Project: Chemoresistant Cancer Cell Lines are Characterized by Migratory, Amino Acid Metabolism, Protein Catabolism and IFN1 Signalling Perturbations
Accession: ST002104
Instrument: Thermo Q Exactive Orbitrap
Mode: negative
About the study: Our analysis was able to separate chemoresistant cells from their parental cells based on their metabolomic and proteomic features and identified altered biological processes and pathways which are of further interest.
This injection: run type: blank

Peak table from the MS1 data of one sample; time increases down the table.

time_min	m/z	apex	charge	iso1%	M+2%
15.94	831.7706	9.5e5	-	-	-
15.94	611.8243	7.2e5	-	-	-
15.94	668.7846	6.7e5	-	-	-
15.94	383.6975	6.6e5	-	-	-
15.94	188.9621	6.6e5	-	-	-
15.96	684.3155	8.6e5	-	-	-
15.96	269.9275	8.3e5	-	-	-
15.97	1008.7526	9.0e5	-	-	-
15.97	358.9078	7.1e5	-	-	-
15.97	228.8874	6.6e5	-	-	-
15.99	836.7430	7.4e5	-	-	-
16.00	871.7881	9.2e5	-	-	-
16.00	808.7509	7.6e5	-	-	-
16.02	139.9939	8.8e5	-	-	-
16.02	1050.7419	7.8e5	-	-	-
16.02	761.2515	7.5e5	-	-	-
16.03	708.2696	8.7e5	-	-	-
16.03	480.8523	7.8e5	-	-	-
16.05	782.0757	9.5e5	-	-	-
16.05	854.2502	6.6e5	-	-	-
16.06	717.7861	7.2e5	-	-	-
16.06	400.7803	6.9e5	-	-	-
16.08	869.4373	8.7e5	-	-	-
16.08	1037.6532	7.5e5	-	-	-
16.08	622.8169	6.3e5	-	-	-
16.08	781.7625	6.2e5	-	-	-
16.11	684.1061	8.9e5	-	-	-
16.11	320.9020	7.9e5	-	-	-
16.11	241.9212	7.4e5	-	-	-
16.11	474.8599	7.1e5	-	-	-
16.11	376.8871	6.6e5	-	-	-
16.12	752.7648	9.4e5	-	-	-
16.12	421.3775	7.5e5	-	-	-
16.12	163.9939	5.3e5	-	-	-
16.14	750.2617	9.0e5	-	-	-
16.14	92.0673	6.3e5	-	-	-
16.17	451.3289	9.5e5	-	-	-
16.17	272.9365	8.1e5	-	-	-
16.18	418.9029	9.1e5	-	-	-
16.18	124.9716	7.2e5	-	-	-
16.20	884.7503	8.9e5	-	-	-
16.20	928.0559	8.6e5	-	-	-
16.20	788.0895	7.0e5	-	-	-
16.20	116.9343	6.3e5	-	-	-
16.21	91.6355	8.3e5	-	-	-
16.21	540.8189	8.0e5	-	-	-
16.21	591.3158	7.3e5	-	-	-
16.23	803.0704	8.6e5	-	-	-
16.23	951.1918	7.1e5	-	-	-
16.24	761.2523	9.4e5	-	-	-
16.24	198.8646	7.6e5	-	-	-
16.24	547.3519	7.3e5	-	-	-
16.24	400.7666	7.1e5	-	-	-
16.26	676.1102	9.0e5	-	-	-
16.26	139.9939	8.0e5	-	-	-
16.26	803.7432	6.5e5	-	-	-
16.27	353.8878	7.5e5	-	-	-
16.27	290.9319	7.1e5	-	-	-
16.29	600.3338	7.9e5	-	-	-
16.29	968.0724	6.9e5	-	-	-
16.29	406.8695	6.6e5	-	-	-
16.29	376.8864	6.2e5	-	-	-
16.30	770.2715	8.5e5	-	-	-
16.30	474.8604	7.4e5	-	-	-
16.32	750.1353	9.1e5	-	-	-
16.32	787.8055	9.0e5	-	-	-
16.32	782.0753	8.3e5	-	-	-
16.32	269.9276	7.5e5	-	-	-
16.32	285.7992	7.3e5	-	-	-
16.32	638.1595	6.5e5	-	-	-
16.33	268.9091	8.1e5	-	-	-
16.33	930.5940	7.8e5	-	-	-
16.33	228.8942	5.9e5	-	-	-
16.33	320.9021	4.7e5	-	-	-
16.35	558.8431	8.7e5	-	-	-
16.35	722.1430	8.6e5	-	-	-
16.35	156.9548	8.5e5	-	-	-
16.35	274.9256	8.1e5	-	-	-
16.35	708.2716	7.5e5	-	-	-
16.38	608.8501	8.8e5	-	-	-
16.38	127.8970	7.1e5	-	-	-
16.38	716.4639	6.9e5	-	-	-
16.39	946.7536	9.4e5	-	-	-
16.39	463.3693	8.6e5	-	-	-
16.39	1030.7347	7.7e5	-	-	-
16.39	505.3609	7.5e5	-	-	-
16.39	611.8256	5.1e5	-	-	-
16.41	955.7688	7.2e5	-	-	-
16.42	719.0941	7.1e5	-	-	-
16.42	168.9727	6.5e5	-	-	-
16.42	225.7958	4.7e5	-	-	-
16.44	272.9059	7.1e5	-	-	-
16.44	198.8646	7.0e5	-	-	-
16.44	703.1229	4.8e5	-	-	-
16.44	100.9742	4.7e5	-	-	-
16.45	188.9109	5.7e5	-	-	-
16.48	622.8177	7.9e5	-	-	-
16.48	695.8020	7.9e5	-	-	-
16.48	750.7599	7.2e5	-	-	-
16.48	103.4095	4.6e5	-	-	-
16.50	480.8526	7.0e5	-	-	-
16.50	764.7897	5.5e5	-	-	-
16.51	717.4444	9.0e5	-	-	-
16.51	926.7424	8.6e5	-	-	-
16.51	241.9212	6.5e5	-	-	-
16.51	502.8857	6.3e5	-	-	-
16.51	124.9715	6.2e5	-	-	-
16.53	680.8081	8.8e5	-	-	-
16.53	150.9621	6.5e5	-	-	-
16.54	787.8053	8.6e5	-	-	-
16.54	829.7986	8.1e5	-	-	-
16.54	692.8319	7.2e5	-	-	-
16.54	642.3223	6.4e5	-	-	-
16.54	454.8515	5.7e5	-	-	-
16.56	337.8972	6.2e5	-	-	-
16.56	139.9938	5.6e5	-	-	-
16.57	538.3338	9.1e5	-	-	-
16.57	684.3142	7.6e5	-	-	-
16.57	1099.6511	6.6e5	-	-	-
16.59	278.7969	9.0e5	-	-	-
16.59	516.8517	7.2e5	-	-	-
16.59	602.3070	6.4e5	-	-	-
16.60	919.6994	8.5e5	-	-	-
16.60	358.9079	6.3e5	-	-	-
16.60	676.1111	5.9e5	-	-	-
16.60	772.7427	5.9e5	-	-	-
16.62	966.0079	7.2e5	-	-	-
16.62	168.9727	6.1e5	-	-	-
16.62	272.9059	6.0e5	-	-	-
16.63	895.7425	9.1e5	-	-	-
16.63	750.2616	7.6e5	-	-	-
16.65	1008.7518	7.9e5	-	-	-
16.65	335.3972	7.3e5	-	-	-
16.65	261.9169	5.4e5	-	-	-
16.65	100.9951	5.1e5	-	-	-
16.65	745.4398	5.1e5	-	-	-
16.65	162.9783	4.6e5	-	-	-
16.66	860.0434	7.1e5	-	-	-
16.66	1001.3280	5.1e5	-	-	-
16.66	440.8356	4.1e5	-	-	-
16.69	227.2011	4.4e5	-	-	-
16.71	188.9112	8.8e5	-	-	-
16.71	745.8143	8.6e5	-	-	-
16.71	188.9712	8.0e5	-	-	-
16.71	162.9851	8.0e5	-	-	-
16.71	862.7693	7.4e5	-	-	-
16.71	402.3713	6.8e5	-	-	-
16.71	463.3693	6.8e5	-	-	-
16.71	162.9371	6.7e5	-	-	-
16.72	362.8903	6.3e5	-	-	-
16.72	454.3511	5.7e5	-	-	-
16.72	290.9318	5.5e5	-	-	-
16.74	686.7784	7.8e5	-	-	-
16.74	140.9721	3.2e5	-	-	-
16.77	103.4094	4.1e5	-	-	-
16.78	485.3515	8.4e5	-	-	-
16.78	730.7826	7.0e5	-	-	-
16.78	695.3076	6.0e5	-	-	-
16.78	140.9837	5.3e5	-	-	-
16.78	675.2967	4.4e5	-	-	-
16.78	270.9282	4.0e5	-	-	-
16.80	655.7877	5.8e5	-	-	-
16.80	166.9642	5.1e5	-	-	-
16.82	323.9046	6.3e5	-	-	-
16.82	272.9060	5.3e5	-	-	-
16.83	864.7205	6.9e5	-	-	-
16.83	269.9274	5.1e5	-	-	-
16.83	480.8531	5.0e5	-	-	-
16.85	682.1252	4.6e5	-	-	-
16.86	1116.6332	5.0e5	-	-	-
16.88	787.8053	5.0e5	-	-	-
16.89	421.3782	3.4e5	-	-	-
16.92	482.8769	5.1e5	-	-	-
16.94	205.8215	4.7e5	-	-	-
16.94	485.3508	3.7e5	-	-	-
16.95	100.9823	8.3e5	-	-	-
16.97	580.3136	6.0e5	-	-	-
16.97	754.0823	4.7e5	-	-	-
16.98	228.8936	3.9e5	-	-	-
16.98	220.9018	3.7e5	-	-	-
17.00	311.8913	3.3e5	-	-	-
17.01	121.0403	2.0e5	-	-	-
17.03	400.8131	3.4e5	-	-	-
17.03	380.8896	2.7e5	-	-	-
17.03	144.9633	2.3e5	-	-	-
17.06	123.9063	3.0e5	-	-	-
17.07	160.8488	2.5e5	-	-	-
17.10	303.7646	5.2e5	-	-	-
17.10	486.8539	4.8e5	-	-	-
17.10	476.6256	3.2e5	-	-	-
17.10	262.9070	2.9e5	-	-	-
17.10	470.6313	2.7e5	-	-	-
17.10	140.9721	2.6e5	-	-	-
17.10	222.8985	2.4e5	-	-	-
17.10	123.8978	1.3e5	-	-	-
17.12	206.8360	5.1e5	-	-	-
17.12	100.9784	3.6e5	-	-	-
17.12	301.7669	2.7e5	-	-	-
17.12	146.9865	2.1e5	-	-	-
17.13	188.9110	3.3e5	-	-	-
